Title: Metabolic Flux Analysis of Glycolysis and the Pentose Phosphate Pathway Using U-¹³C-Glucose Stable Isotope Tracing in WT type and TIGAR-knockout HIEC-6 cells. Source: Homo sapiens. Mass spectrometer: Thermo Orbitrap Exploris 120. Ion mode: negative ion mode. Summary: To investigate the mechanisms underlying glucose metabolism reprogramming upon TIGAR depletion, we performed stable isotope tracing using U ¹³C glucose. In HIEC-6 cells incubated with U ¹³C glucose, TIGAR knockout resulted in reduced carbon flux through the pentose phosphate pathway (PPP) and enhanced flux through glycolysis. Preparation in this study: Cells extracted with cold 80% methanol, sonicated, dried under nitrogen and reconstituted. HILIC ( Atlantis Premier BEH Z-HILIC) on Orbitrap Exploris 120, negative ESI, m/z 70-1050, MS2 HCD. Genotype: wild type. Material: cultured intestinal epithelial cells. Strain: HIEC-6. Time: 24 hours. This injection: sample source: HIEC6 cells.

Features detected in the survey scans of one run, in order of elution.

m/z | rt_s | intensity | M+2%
82.0298 | 211 | 3.6e5 | -
283.0299 | 211 | 3.6e5 | -
228.9607 | 211 | 3.0e5 | -
278.9813 | 211 | 3.0e5 | -
118.8998 | 211 | 2.9e5 | -
80.9652 | 211 | 2.8e5 | -
131.0453 | 211 | 2.7e5 | -
199.0724 | 211 | 2.7e5 | -
232.8017 | 211 | 2.0e5 | -
170.8293 | 212 | 1.4e6 | -
98.0247 | 212 | 5.8e5 | -
146.0459 | 212 | 4.5e5 | -
98.9491 | 212 | 3.3e5 | -
172.8300 | 212 | 2.9e5 | -
607.1209 | 212 | 2.6e5 | -
111.0200 | 212 | 2.4e5 | -
234.8023 | 212 | 2.1e5 | -
201.0710 | 212 | 1.3e6 | -
148.0526 | 212 | 3.9e5 | -
211.0725 | 212 | 2.0e5 | -
223.0570 | 212 | 5.2e5 | -
89.0244 | 212 | 2.0e6 | -
194.9058 | 212 | 1.3e6 | -
285.0015 | 212 | 9.5e5 | -
178.8586 | 213 | 4.0e5 | -
560.4862 | 213 | 3.2e5 | -
552.4973 | 213 | 2.4e5 | -
138.8901 | 213 | 1.1e6 | -
556.4918 | 213 | 6.6e5 | -
136.8988 | 213 | 6.0e5 | -
217.8539 | 213 | 5.9e5 | -
138.8959 | 213 | 2.4e5 | -
180.8596 | 213 | 5.7e5 | -
336.6914 | 213 | 5.3e5 | -
634.4188 | 213 | 4.7e5 | -
628.4269 | 213 | 4.5e5 | -
214.8593 | 213 | 3.8e5 | -
818.2517 | 213 | 3.3e5 | -
712.3459 | 213 | 2.3e5 | -
195.8108 | 214 | 7.9e5 | -
708.3514 | 214 | 6.9e5 | -
558.4889 | 214 | 6.2e5 | -
480.5619 | 214 | 5.9e5 | -
702.3595 | 214 | 4.8e5 | -
784.2810 | 214 | 3.3e5 | -
817.2530 | 214 | 3.3e5 | -
160.9355 | 214 | 3.0e5 | -
195.9058 | 214 | 2.6e5 | -
478.5646 | 214 | 2.1e5 | -
779.2880 | 214 | 2.1e5 | -
155.8656 | 214 | 1.0e6 | -
706.3541 | 214 | 8.8e5 | -
164.0717 | 214 | 4.8e5 | -
170.8333 | 214 | 4.0e5 | -
710.3487 | 214 | 3.8e5 | -
262.7589 | 214 | 3.6e5 | -
406.6293 | 214 | 3.4e5 | -
182.8345 | 214 | 3.2e5 | -
177.8600 | 214 | 2.9e5 | -
636.4160 | 214 | 2.5e5 | -
998.0901 | 214 | 2.5e5 | -
182.8616 | 214 | 2.2e5 | -
100.0404 | 214 | 2.1e5 | -
179.8601 | 214 | 2.1e5 | -
965.1177 | 214 | 2.1e5 | -
486.5539 | 214 | 2.0e5 | -
258.7642 | 214 | 1.8e6 | -
332.6968 | 214 | 1.5e6 | -
153.8686 | 214 | 1.5e6 | -
256.7671 | 214 | 1.3e6 | -
334.6941 | 214 | 1.2e6 | -
197.8079 | 214 | 1.2e6 | -
323.1071 | 214 | 1.1e6 | -
112.8961 | 214 | 9.5e5 | -
330.6997 | 214 | 9.1e5 | -
260.7614 | 214 | 8.7e5 | -
632.4215 | 214 | 7.0e5 | -
199.8050 | 214 | 6.7e5 | -
704.3568 | 214 | 6.7e5 | -
1000.0867 | 214 | 5.6e5 | -
174.8609 | 214 | 4.2e5 | -
114.0561 | 214 | 3.0e5 | -
852.2225 | 214 | 2.6e5 | -
229.1346 | 214 | 2.4e5 | -
821.2480 | 214 | 2.2e5 | -
157.8627 | 214 | 2.1e5 | -
235.9736 | 214 | 1.8e6 | -
129.0389 | 214 | 1.4e6 | -
1002.0838 | 214 | 8.3e5 | 104
1006.0785 | 214 | 7.5e5 | -
482.5591 | 214 | 6.7e5 | -
630.4243 | 214 | 6.1e5 | -
1008.0755 | 214 | 5.7e5 | -
554.4945 | 214 | 5.3e5 | -
484.5563 | 214 | 5.0e5 | -
780.2866 | 214 | 4.4e5 | 89
112.8972 | 214 | 4.1e5 | -
778.2894 | 214 | 3.1e5 | -
856.2165 | 214 | 2.9e5 | 69
1010.0730 | 214 | 2.9e5 | -
408.6266 | 214 | 2.7e5 | -
154.8688 | 214 | 2.6e5 | -
816.2545 | 214 | 2.6e5 | -
854.2189 | 214 | 2.5e5 | -
184.8316 | 214 | 2.3e5 | -
983.1521 | 214 | 2.2e5 | -
132.9464 | 215 | 1.8e6 | -
114.9493 | 215 | 1.2e6 | -
112.9225 | 215 | 5.9e5 | -
114.9341 | 215 | 2.9e5 | -
930.1493 | 215 | 2.3e5 | -
219.8454 | 215 | 2.2e5 | -
117.9287 | 215 | 9.4e5 | -
159.9393 | 215 | 9.2e5 | -
210.9313 | 215 | 3.5e5 | -
356.7412 | 215 | 2.4e5 | -
160.9375 | 215 | 2.1e5 | -
379.1455 | 215 | 1.5e6 | -
130.0874 | 215 | 1.3e6 | -
179.0560 | 215 | 9.4e5 | -
149.0550 | 215 | 3.7e5 | -
88.0404 | 215 | 3.5e5 | -
101.0244 | 215 | 3.3e5 | -
187.8848 | 215 | 3.1e5 | -
189.8818 | 215 | 2.8e5 | -
378.7885 | 215 | 2.7e5 | -
113.0244 | 215 | 1.2e6 | -
71.0138 | 215 | 1.2e6 | -
112.9856 | 215 | 9.5e5 | -
167.0657 | 215 | 7.9e5 | -
116.0717 | 215 | 7.4e5 | -
85.0043 | 215 | 5.2e5 | -
282.8088 | 215 | 4.1e5 | -
280.8115 | 215 | 3.5e5 | -
91.0311 | 215 | 2.7e5 | -
552.6955 | 215 | 2.0e5 | -
85.0295 | 216 | 7.7e5 | -
306.8533 | 216 | 4.8e5 | -
76.0395 | 216 | 4.4e5 | -
380.7858 | 216 | 2.7e5 | -
576.7400 | 216 | 2.4e5 | -
674.7168 | 216 | 2.2e5 | -
304.8560 | 216 | 6.0e5 | -
230.9234 | 216 | 3.9e5 | -
402.8329 | 216 | 3.6e5 | -
404.8303 | 216 | 3.2e5 | -
600.7843 | 216 | 2.6e5 | -
502.8075 | 216 | 2.3e5 | -
254.9679 | 216 | 1.2e6 | 18
328.9005 | 216 | 1.1e6 | 55
450.9219 | 216 | 9.1e5 | 31
116.0717 | 216 | 7.7e5 | -
426.8774 | 216 | 6.5e5 | 58
548.8990 | 216 | 3.5e5 | 34
524.8545 | 216 | 3.3e5 | -
213.9263 | 216 | 3.3e5 | -
646.8759 | 216 | 3.0e5 | -
238.9939 | 216 | 2.5e5 | -
696.7641 | 216 | 2.1e5 | -
698.7613 | 216 | 2.0e5 | -
431.9275 | 217 | 4.8e5 | -
336.9710 | 217 | 3.6e5 | -
529.9045 | 217 | 3.3e5 | 22
116.9725 | 217 | 3.1e5 | -
332.9529 | 217 | 2.5e5 | -
598.7870 | 217 | 2.4e5 | -
526.8519 | 217 | 2.2e5 | -
622.8315 | 217 | 2.9e5 | -
624.8288 | 217 | 2.4e5 | -
141.0169 | 217 | 1.6e6 | -
333.9507 | 217 | 5.1e5 | -
183.0605 | 218 | 3.5e5 | -
191.9838 | 218 | 5.8e5 | -
114.9207 | 218 | 2.8e5 | -
71.0138 | 218 | 1.3e6 | -
179.0561 | 218 | 1.1e6 | -
146.0459 | 218 | 9.5e5 | -
116.0717 | 218 | 6.5e5 | -
116.0353 | 218 | 5.9e5 | -
148.0526 | 218 | 5.6e5 | -
136.0518 | 218 | 4.9e5 | -
269.0794 | 219 | 5.4e5 | -
77.0154 | 219 | 3.5e5 | -
165.8373 | 219 | 2.8e5 | -
167.9394 | 219 | 2.3e5 | -
244.0938 | 219 | 9.2e5 | -
90.0188 | 219 | 7.7e5 | -
98.9491 | 219 | 4.3e5 | -
91.0311 | 219 | 4.1e5 | -
449.1428 | 219 | 3.3e5 | -
275.1080 | 219 | 2.4e5 | -
211.0726 | 219 | 2.4e5 | -
179.0561 | 219 | 1.8e6 | -
71.0138 | 219 | 1.4e6 | -
317.1178 | 219 | 1.3e6 | -
389.0852 | 219 | 1.3e6 | -
372.1289 | 219 | 1.3e6 | -
220.0496 | 219 | 1.2e6 | -
149.0551 | 219 | 1.1e6 | -
285.0015 | 219 | 9.6e5 | -
211.9292 | 219 | 9.1e5 | -
378.1422 | 219 | 8.0e5 | -
367.1053 | 219 | 6.1e5 | -
136.0518 | 219 | 6.0e5 | -
413.1160 | 219 | 5.8e5 | -
112.9225 | 219 | 5.2e5 | -
333.0776 | 219 | 4.4e5 | -
311.0977 | 219 | 4.3e5 | -
222.0466 | 219 | 3.7e5 | -
261.0923 | 219 | 3.7e5 | -
286.1039 | 219 | 3.4e5 | -
316.1214 | 219 | 3.3e5 | -
184.0729 | 219 | 3.1e5 | -
407.0958 | 219 | 3.0e5 | -
160.0615 | 219 | 2.8e5 | -
136.8917 | 219 | 2.8e5 | -
82.9541 | 219 | 2.8e5 | -
383.0651 | 219 | 2.7e5 | -
372.1220 | 219 | 2.5e5 | -
162.8425 | 219 | 2.1e5 | -
394.1020 | 219 | 2.1e5 | -
101.0244 | 220 | 8.6e5 | -
119.0350 | 220 | 7.3e5 | -
455.1629 | 220 | 5.5e5 | -
313.1044 | 220 | 3.6e5 | -
278.9813 | 220 | 2.8e5 | -
134.0472 | 220 | 2.4e5 | -
278.1180 | 220 | 2.3e5 | -
118.0510 | 220 | 6.7e5 | -
236.9712 | 221 | 1.4e6 | -
76.0395 | 221 | 5.8e5 | -
134.0361 | 221 | 2.2e5 | -
141.0169 | 222 | 1.8e6 | -
431.9276 | 222 | 4.0e5 | 15
529.9046 | 222 | 2.7e5 | 28
254.9679 | 222 | 8.9e5 | -
548.8990 | 222 | 4.2e5 | 45
784.7881 | 222 | 3.0e5 | -
352.9448 | 222 | 1.6e6 | 23
141.0171 | 222 | 1.5e6 | -
450.9219 | 222 | 9.7e5 | 31
333.9507 | 222 | 4.3e5 | -
71.0139 | 222 | 1.7e6 | -
76.0396 | 222 | 8.9e5 | -
87.0272 | 222 | 5.9e5 | -
646.8759 | 223 | 4.7e5 | 41
686.8110 | 223 | 4.0e5 | -
588.8341 | 223 | 2.7e5 | 47
434.9480 | 223 | 2.4e5 | -
167.0657 | 223 | 2.1e6 | -
90.0188 | 223 | 1.1e6 | -
119.0350 | 223 | 7.7e5 | -
117.0378 | 223 | 2.9e5 | -
371.1597 | 223 | 2.8e5 | -
113.0244 | 223 | 1.8e6 | -
149.0551 | 223 | 1.4e6 | -
179.0561 | 223 | 1.4e6 | -
85.0295 | 223 | 1.3e6 | 57
101.0244 | 223 | 1.1e6 | -
136.0518 | 223 | 9.7e5 | -
76.0396 | 223 | 9.2e5 | -
100.0306 | 223 | 8.1e5 | -
183.0606 | 223 | 7.2e5 | -
154.0623 | 223 | 4.9e5 | -
77.0155 | 223 | 4.3e5 | -
88.0396 | 223 | 2.1e5 | -
103.0222 | 224 | 5.8e5 | -
161.0455 | 224 | 5.5e5 | -
102.0463 | 224 | 3.9e5 | -
131.0445 | 224 | 3.7e5 | -
87.0087 | 224 | 3.4e5 | -
143.0350 | 224 | 3.1e5 | -
177.9593 | 224 | 3.0e5 | -
187.0724 | 224 | 2.2e5 | -
688.8088 | 224 | 2.1e5 | -
74.9998 | 224 | 2.1e5 | -
177.0404 | 224 | 2.0e5 | -
90.0188 | 224 | 1.1e6 | -
173.0568 | 224 | 8.3e5 | -
134.0361 | 224 | 3.8e5 | -
285.0015 | 224 | 4.6e5 | -
449.1428 | 224 | 2.4e5 | -
116.9286 | 224 | 7.5e5 | -
395.1054 | 224 | 7.3e5 | -
75.0088 | 224 | 5.3e5 | -
389.0853 | 224 | 4.0e5 | -
455.1630 | 224 | 3.4e5 | -
286.1039 | 225 | 3.0e5 | -
195.0437 | 225 | 3.0e5 | -
378.1422 | 225 | 3.0e5 | -
333.0776 | 225 | 2.0e5 | -
373.1254 | 225 | 2.0e6 | -
317.1178 | 225 | 9.8e5 | -
118.0510 | 225 | 8.2e5 | -
372.1290 | 225 | 4.8e5 | 32
367.1053 | 225 | 3.2e5 | -
313.1044 | 225 | 3.0e5 | -
311.0977 | 225 | 2.9e5 | -
316.1215 | 225 | 2.6e5 | -
378.1493 | 225 | 8.2e5 | -
114.9493 | 225 | 3.2e5 | -
83.0251 | 225 | 2.4e5 | -
86.0070 | 225 | 8.2e5 | -
112.9856 | 225 | 6.4e5 | -
334.0910 | 225 | 5.6e5 | -
201.0255 | 225 | 4.6e5 | -
141.0170 | 226 | 1.9e6 | -
70.9835 | 226 | 7.6e5 | -
86.0247 | 226 | 3.3e5 | -
267.9987 | 226 | 2.4e5 | -
86.0070 | 226 | 7.1e5 | -
98.9491 | 226 | 5.5e5 | -
114.9493 | 226 | 5.3e5 | -
159.9392 | 227 | 5.6e5 | 13
135.8948 | 227 | 2.3e5 | -
136.8917 | 227 | 1.0e6 | -
117.9287 | 227 | 4.6e5 | -
319.0040 | 227 | 2.4e5 | -
334.9780 | 227 | 2.0e5 | -
156.9909 | 228 | 9.6e5 | -
240.9016 | 228 | 2.3e5 | -
158.9391 | 228 | 1.8e6 | -
136.8917 | 228 | 1.6e6 | -
135.8948 | 228 | 6.3e5 | -
116.9725 | 228 | 5.5e5 | -
195.9058 | 228 | 3.4e5 | -
194.9058 | 229 | 2.0e6 | -
94.9250 | 229 | 2.6e5 | -
137.8919 | 230 | 2.9e5 | -
187.8847 | 230 | 2.7e5 | -
163.8403 | 230 | 9.4e5 | -
118.9695 | 230 | 2.1e5 | -
165.8373 | 231 | 1.2e6 | -
201.0255 | 231 | 5.0e5 | -
238.9688 | 231 | 2.8e5 | -
92.9280 | 231 | 4.1e5 | -
98.9491 | 231 | 3.7e5 | -
170.8332 | 231 | 3.0e5 | -
162.8425 | 231 | 2.4e5 | -
164.8396 | 231 | 2.2e5 | -
167.8344 | 231 | 4.1e5 | -
236.9713 | 231 | 1.9e6 | -
187.8848 | 231 | 3.0e5 | -
135.8948 | 232 | 1.8e6 | -
311.0240 | 232 | 8.4e5 | 41
170.8332 | 232 | 7.4e5 | -
160.9355 | 232 | 5.8e5 | -
168.8362 | 232 | 4.6e5 | -
338.0430 | 232 | 4.2e5 | -
172.8300 | 232 | 3.5e5 | -
173.0932 | 232 | 3.4e5 | -
167.8344 | 232 | 1.9e6 | -
322.0690 | 232 | 1.5e6 | -
295.0501 | 232 | 1.3e6 | 41
159.9392 | 232 | 5.8e5 | -
240.9016 | 232 | 2.5e5 | -
169.8315 | 232 | 2.1e5 | -
144.8664 | 233 | 7.5e5 | -
330.9893 | 233 | 3.3e5 | -
364.9644 | 233 | 2.5e5 | -
479.0005 | 233 | 2.8e5 | -
88.0404 | 233 | 2.8e5 | -
335.0685 | 234 | 1.4e6 | -
499.1677 | 234 | 1.1e6 | -
112.9856 | 234 | 3.4e5 | -
272.0541 | 234 | 1.2e6 | -
789.2004 | 234 | 5.9e5 | -
217.8538 | 234 | 3.9e5 | -
775.2010 | 234 | 2.4e5 | -
412.9331 | 234 | 2.3e5 | -
338.0164 | 234 | 1.7e6 | -
354.0300 | 234 | 1.2e6 | -
240.0988 | 234 | 5.7e5 | -
275.0641 | 234 | 3.4e5 | -
371.9793 | 234 | 2.6e5 | -
353.0322 | 234 | 9.9e5 | -
132.0303 | 234 | 7.3e5 | -
236.8440 | 234 | 5.0e5 | -
209.1547 | 234 | 4.1e5 | -
499.1778 | 234 | 3.9e5 | -
136.0072 | 234 | 2.3e5 | -
79.9574 | 235 | 1.8e6 | -
245.0534 | 235 | 5.7e5 | -
494.1923 | 235 | 5.4e5 | -
237.3378 | 235 | 5.0e5 | -
240.0844 | 235 | 3.7e5 | -
511.2189 | 235 | 3.7e5 | -
102.0197 | 235 | 3.4e5 | -
607.1414 | 235 | 3.3e5 | -
735.2708 | 235 | 3.1e5 | -
281.2486 | 235 | 2.3e5 | -
427.0560 | 235 | 2.2e5 | -
161.9137 | 235 | 2.0e5 | -
216.8537 | 235 | 1.4e6 | -
335.0223 | 235 | 9.0e5 | -
532.1075 | 235 | 7.7e5 | -
341.9687 | 235 | 4.1e5 | -
155.0462 | 235 | 3.5e5 | -
516.1461 | 235 | 3.0e5 | -
237.3055 | 235 | 3.0e5 | -
